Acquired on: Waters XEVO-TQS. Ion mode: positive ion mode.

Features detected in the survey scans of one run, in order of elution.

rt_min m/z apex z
2.58 371.116 1.4e7 -
2.58 687.075 1.2e7 -
2.60 348.711 1.3e7 -
2.60 485.700 1.2e7 -
2.62 402.548 1.3e7 -
2.62 349.415 1.2e7 -
2.64 833.970 1.3e7 -
2.66 393.137 1.3e7 -
2.68 834.098 1.4e7 -
2.68 414.838 1.4e7 -
2.71 349.351 1.4e7 -
2.71 371.052 1.4e7 -
2.73 348.967 1.6e7 -
2.73 348.775 1.3e7 -
2.75 834.162 1.2e7 -
2.75 779.053 1.2e7 -
2.77 305.692 1.5e7 -
2.77 415.286 1.3e7 -
2.77 393.201 1.2e7 -
2.78 414.966 1.2e7 -
2.80 778.797 1.4e7 -
2.80 778.669 1.4e7 -
2.82 415.094 1.3e7 -
2.82 144.939 1.3e7 -
2.82 370.988 1.2e7 -
2.82 780.909 1.1e7 -
2.84 145.067 1.2e7 -
2.84 393.265 1.2e7 -
2.86 778.541 1.1e7 -
2.89 267.986 1.3e7 -
2.89 780.589 1.2e7 -
2.91 686.563 1.5e7 -
2.91 778.925 1.4e7 -
2.91 268.626 1.2e7 -
2.93 180.599 1.4e7 -
2.95 779.373 1.2e7 -
2.95 240.586 1.1e7 -
2.97 779.757 1.4e7 -
2.97 778.989 1.3e7 -
2.98 415.222 1.3e7 -
